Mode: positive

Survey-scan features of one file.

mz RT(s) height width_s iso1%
675.646 941 2.2e1 3 -
927.254 941 1.8e1 5 -
424.377 941 1.7e1 7 -
671.620 941 1.7e1 5 -
494.815 941 1.3e1 4 -
335.280 941 1.3e1 4 -
170.098 941 1.0e1 12 -
616.583 941 4.4e1 4 -
660.641 941 3.6e1 17 -
498.504 941 2.9e1 7 -
284.911 941 2.8e1 3 -
484.401 941 2.7e1 7 -
631.597 941 2.5e1 6 -
715.193 941 1.9e1 9 -
217.106 941 1.4e1 10 -
758.751 941 9.1e0 3 -
548.521 942 4.8e1 13 -
540.552 942 4.6e1 8 -
508.493 942 3.4e1 6 -
510.508 942 3.2e1 4 -
445.325 942 1.6e1 8 -
665.664 942 3.2e1 9 -
165.994 942 2.6e1 12 -
539.539 942 2.5e1 2 -
933.619 942 2.3e1 5 -
622.620 943 5.2e1 4 -
618.601 943 4.9e1 4 -
574.530 943 3.6e1 9 -
651.667 943 2.8e1 9 -
690.688 943 2.8e1 6 -
556.578 943 2.5e1 3 -
509.487 943 1.6e1 6 -
102.131 943 1.5e1 4 -
699.659 943 1.2e1 3 -
676.661 943 3.7e1 8 -
558.514 943 2.0e1 6 -
487.357 943 1.9e1 3 -
730.717 943 1.6e1 8 -
492.455 943 1.6e1 10 -
105.956 943 1.2e1 7 -
632.619 944 5.2e1 10 -
145.957 944 3.8e1 16 -
534.504 944 3.4e1 4 -
532.490 944 2.5e1 11 -
656.611 944 2.4e1 5 -
114.016 944 1.4e1 15 -
167.990 944 1.2e1 6 -
610.625 944 4.9e1 6 -
602.563 944 4.0e1 5 -
619.594 944 3.6e1 14 -
512.521 944 3.0e1 16 -
744.750 944 1.3e1 3 -
634.629 945 4.9e1 17 -
596.616 945 4.6e1 5 50
601.541 945 3.1e1 11 -
621.614 945 2.7e1 4 -
561.517 945 2.6e1 15 -
569.578 945 2.5e1 8 -
514.536 945 1.8e1 15 -
486.273 945 1.4e1 8 -
703.699 945 1.1e1 8 -
313.910 945 8.8e0 5 -
574.535 945 4.2e1 6 -
660.630 945 3.3e1 4 -
284.922 945 2.5e1 3 -
587.535 945 2.5e1 7 -
927.258 945 2.3e1 5 -
357.266 945 1.6e1 3 -
469.360 945 1.6e1 4 -
657.607 945 1.5e1 6 -
478.444 945 1.3e1 5 -
576.553 946 5.1e1 13 -
648.636 946 4.5e1 7 -
146.983 946 3.5e1 5 -
658.620 946 3.4e1 4 -
605.582 946 3.4e1 3 -
567.579 946 3.0e1 5 -
670.625 946 2.3e1 8 -
544.482 946 2.2e1 8 -
687.659 946 1.7e1 4 -
619.452 946 1.6e1 4 -
588.556 946 4.4e1 21 -
680.699 946 3.2e1 2 -
939.594 946 2.3e1 7 -
599.541 946 2.0e1 5 -
533.491 946 2.0e1 5 -
136.025 946 1.9e1 9 -
661.651 946 1.8e1 4 -
547.508 946 1.8e1 3 -
654.628 947 2.6e1 3 -
675.660 947 2.6e1 4 -
665.672 947 2.5e1 7 -
391.286 947 1.6e1 6 -
590.575 947 5.1e1 4 -
579.572 947 4.3e1 6 -
661.637 947 3.7e1 24 -
652.667 947 3.3e1 10 -
677.664 947 2.8e1 4 -
586.524 947 2.6e1 8 -
532.483 947 2.6e1 7 -
245.887 947 2.4e1 7 -
687.631 947 2.0e1 4 -
528.414 947 1.5e1 5 -
604.571 948 5.1e1 4 -
646.629 948 3.8e1 13 -
633.613 948 3.2e1 6 -
704.686 948 2.6e1 3 -
712.671 948 1.6e1 6 -
438.399 948 1.4e1 5 -
110.022 948 1.0e1 4 -
540.545 948 4.5e1 8 -
602.571 948 3.8e1 3 -
678.690 948 3.3e1 6 -
549.514 948 3.3e1 13 -
546.501 948 3.2e1 7 -
521.481 948 2.6e1 4 -
598.632 948 2.6e1 4 -
663.662 948 2.5e1 5 -
286.904 948 1.4e1 3 -
632.416 948 1.4e1 5 -
397.218 949 5.0e1 4 -
628.593 949 3.4e1 4 -
354.201 949 2.9e1 4 -
399.303 949 2.2e1 8 -
624.634 949 5.0e1 6 -
647.629 949 3.5e1 14 -
605.583 949 3.5e1 3 -
607.593 949 3.1e1 13 -
706.726 949 2.5e1 11 -
575.425 949 1.1e1 3 -
674.652 950 4.4e1 10 -
644.612 950 3.5e1 8 -
651.648 950 3.1e1 5 -
563.526 950 2.8e1 4 -
600.544 950 2.7e1 4 -
584.618 950 1.7e1 4 -
474.364 950 9.6e0 3 -
610.617 950 4.8e1 4 -
588.550 950 4.8e1 17 -
535.508 950 2.6e1 6 -
673.645 950 2.2e1 14 -
357.262 950 2.0e1 6 -
702.544 950 1.5e1 2 -
717.718 950 1.0e1 6 -
582.595 951 4.7e1 7 -
650.662 951 4.1e1 5 -
602.560 951 3.7e1 3 -
534.492 951 3.5e1 4 -
496.485 951 3.1e1 9 -
720.721 951 2.4e1 5 -
142.991 951 2.0e1 12 -
336.316 951 9.1e0 4 -
510.503 951 4.6e1 11 -
223.992 951 3.5e1 5 -
484.480 951 2.0e1 5 -
410.345 951 1.3e1 4 -
548.529 952 4.1e1 4 -
619.592 952 3.6e1 3 -
631.593 952 3.3e1 7 -
672.630 952 3.1e1 7 -
679.675 952 2.7e1 5 -
561.517 952 2.6e1 5 -
927.243 952 2.3e1 2 -
500.497 952 2.1e1 4 -
711.642 952 1.3e1 5 -
638.660 952 4.5e1 4 -
603.563 952 3.8e1 7 -
678.686 952 3.7e1 3 -
593.589 952 3.4e1 3 -
575.534 952 2.6e1 15 -
523.503 952 2.5e1 15 -
700.669 952 2.0e1 4 -
704.711 952 1.8e1 3 -
556.475 952 1.8e1 6 -
138.979 952 1.4e1 8 -
140.963 952 1.3e1 6 -
635.635 953 3.5e1 4 -
573.502 953 1.9e1 5 -
765.478 953 1.6e1 6 -
624.640 953 4.7e1 13 -
563.536 953 2.7e1 5 -
395.228 953 2.6e1 2 -
597.618 953 2.6e1 5 -
657.612 953 2.1e1 7 -
217.108 953 1.5e1 8 -
517.447 953 1.4e1 3 -
614.555 954 4.3e1 6 -
542.564 954 2.5e1 7 -
540.553 954 5.0e1 4 -
591.565 954 4.2e1 9 -
512.523 954 3.2e1 4 -
650.650 955 4.7e1 10 -
676.677 955 4.0e1 4 -
644.614 955 3.8e1 6 -
621.616 955 3.3e1 7 -
407.341 955 2.4e1 5 -
732.746 955 1.6e1 4 -
504.452 955 1.0e1 3 -
675.653 955 2.5e1 6 -
511.497 955 2.3e1 10 -
471.337 955 1.2e1 4 -
505.435 955 1.2e1 5 -
645.610 956 2.5e1 7 -
664.667 956 3.9e1 5 -
642.590 956 3.8e1 8 57
112.519 956 3.6e1 15 -
534.510 956 3.2e1 6 -
532.478 956 2.3e1 8 -
494.471 956 2.1e1 4 -
112.095 956 1.6e1 4 -
495.475 956 1.4e1 5 -
686.651 957 3.4e1 11 -
539.534 957 3.0e1 22 -
525.519 957 2.7e1 11 -
546.496 957 2.5e1 3 -
445.317 957 1.9e1 4 -
716.716 957 1.5e1 5 -
632.610 957 5.2e1 16 -
637.653 957 3.8e1 9 -
146.986 957 3.7e1 5 -
560.518 957 3.5e1 19 -
313.243 957 3.0e1 3 -
506.468 957 2.8e1 8 -
657.605 957 2.7e1 5 -
508.495 957 2.7e1 4 -
507.272 957 1.8e1 5 -
502.432 957 1.0e1 4 -
526.537 958 4.9e1 10 -
603.553 958 3.5e1 3 -
182.968 958 3.3e1 9 -
520.487 958 3.3e1 15 -
339.346 958 3.3e1 8 -
640.624 958 2.8e1 7 -
927.249 958 2.5e1 5 -
514.530 958 1.6e1 4 -
100.958 958 9.0e0 6 -
582.589 958 4.8e1 4 -
648.640 958 4.4e1 5 -
690.686 958 3.0e1 15 -
587.526 958 2.7e1 4 -
722.712 958 1.9e1 7 -
726.675 958 1.1e1 3 -
648.653 959 4.4e1 6 -
605.583 959 3.5e1 5 -
384.340 959 2.8e1 5 -
702.680 959 2.8e1 6 -
583.607 959 2.4e1 5 -
284.916 959 2.1e1 3 -
658.502 959 1.1e1 4 -
621.616 959 4.0e1 6 -
522.500 959 3.8e1 17 -
652.668 959 3.8e1 3 -
553.553 959 2.9e1 8 -
498.507 959 2.8e1 6 -
571.496 959 1.9e1 4 -
443.337 959 1.8e1 8 -
491.432 959 1.2e1 2 -
327.249 959 1.0e1 4 -
676.662 960 3.6e1 12 64
692.701 960 2.7e1 7 -
600.415 960 2.6e1 6 -
521.484 960 2.2e1 13 -
112.089 960 1.8e1 9 -
493.459 960 9.1e0 3 -
678.686 960 4.9e1 3 48
567.566 960 3.9e1 16 -
563.528 960 3.4e1 5 -
647.615 960 3.1e1 9 -
357.261 960 3.0e1 5 -
782.567 960 2.5e1 9 -
611.639 960 2.3e1 7 -
549.510 961 3.0e1 11 -
663.467 961 2.6e1 5 -
673.640 961 2.3e1 4 -
537.516 961 2.2e1 3 -
680.718 961 1.7e1 3 -
530.473 961 1.6e1 5 -
602.565 961 4.5e1 8 -
556.579 961 2.7e1 8 -
145.954 961 2.1e1 7 -
601.561 961 1.8e1 5 -
715.685 961 1.4e1 4 -
593.577 962 5.0e1 12 -
146.983 962 4.1e1 21 -
508.488 962 3.4e1 7 -
663.656 962 3.3e1 3 -
223.986 962 2.8e1 3 -
186.980 962 2.6e1 3 -
509.493 962 2.4e1 5 -
525.519 962 2.4e1 6 -
555.575 962 2.3e1 3 -
245.886 962 1.8e1 5 -
721.740 962 1.7e1 3 -
115.971 962 1.2e1 5 -
101.008 962 9.8e0 5 -
628.567 962 4.0e1 4 -
688.675 962 3.0e1 5 -
631.596 962 2.9e1 7 -
496.486 962 2.5e1 5 -
293.291 962 1.3e1 3 -
560.514 963 3.6e1 9 -
526.528 963 3.6e1 8 -
182.965 963 3.1e1 13 -
686.648 963 2.9e1 6 -
670.633 963 2.5e1 4 -
673.631 963 2.2e1 5 -
734.722 963 1.7e1 5 -
595.596 964 4.3e1 14 -
614.569 964 3.4e1 2 59
565.545 964 3.4e1 5 -
546.502 964 2.9e1 4 -
528.559 964 1.7e1 4 -
497.489 964 1.7e1 4 -
653.678 964 1.6e1 3 -
484.497 964 1.6e1 4 -
499.511 964 1.4e1 4 -
523.357 964 1.4e1 3 -
170.106 964 1.4e1 4 -
742.707 964 1.2e1 5 -
438.390 964 1.1e1 2 -
605.576 964 3.9e1 6 -
534.500 964 3.9e1 14 -
573.522 964 1.9e1 6 -
625.549 964 1.9e1 8 -
217.107 964 1.8e1 5 -
746.543 964 1.3e1 3 -
336.318 964 9.6e0 5 -
660.639 965 4.6e1 3 -
674.661 965 4.5e1 12 -
665.672 965 3.1e1 5 -
570.594 965 2.8e1 10 32
186.984 965 2.5e1 2 -
558.510 965 1.6e1 4 -
105.957 965 1.3e1 20 -
486.505 965 1.1e1 5 -
569.591 965 3.6e1 13 -
716.683 965 2.8e1 6 -
145.961 965 2.4e1 5 -
871.579 965 1.7e1 5 -
514.516 965 1.3e1 3 -
662.653 966 4.4e1 6 -
658.621 966 4.2e1 7 -
577.542 966 4.2e1 11 -
621.601 966 4.0e1 2 -
574.535 966 3.9e1 10 -
704.687 966 3.4e1 4 -
589.554 966 2.7e1 9 -
546.498 966 2.5e1 4 -
575.538 966 2.5e1 5 -
401.283 966 2.2e1 5 -
532.483 966 2.1e1 6 -
795.558 966 1.5e1 4 -
558.469 966 1.5e1 6 -
648.634 966 4.8e1 5 -
548.516 966 4.4e1 19 -
692.695 966 3.8e1 4 -
551.531 966 3.2e1 15 -
357.266 966 3.0e1 11 -
313.239 966 2.6e1 9 -
629.594 966 2.3e1 4 -
927.253 966 2.2e1 8 -
530.475 966 2.1e1 4 -
284.304 966 2.0e1 3 -
217.112 966 1.8e1 4 -
101.509 966 1.3e1 6 -
565.553 967 4.0e1 3 -
633.611 967 3.9e1 18 -
563.532 967 3.5e1 5 -
559.498 967 2.5e1 3 -
102.095 967 1.2e1 6 -
660.635 967 4.3e1 7 -
484.478 967 2.8e1 4 -
443.339 967 2.6e1 3 -
518.468 967 2.3e1 12 -
669.607 967 1.8e1 5 -
528.413 967 1.7e1 5 -
527.538 967 1.6e1 8 -
775.668 967 1.1e1 5 -
650.662 968 5.3e1 6 -
638.650 968 5.1e1 7 -
696.647 968 2.5e1 4 -
611.637 968 2.4e1 5 -
547.503 968 2.3e1 9 -
657.608 968 2.3e1 5 -
223.995 968 2.2e1 11 -
520.484 968 2.1e1 5 -
528.542 968 2.1e1 4 -
261.135 968 1.0e1 6 -
498.499 968 3.8e1 5 -
565.546 968 3.4e1 5 -
645.612 968 3.1e1 9 -
496.487 968 3.0e1 4 -
684.636 968 2.7e1 5 67
745.670 968 1.7e1 5 -
103.959 969 2.6e1 13 -
186.983 969 2.4e1 4 -
691.689 969 2.3e1 13 -
533.475 969 1.9e1 4 -
715.216 969 1.7e1 6 -
746.597 969 1.7e1 4 -
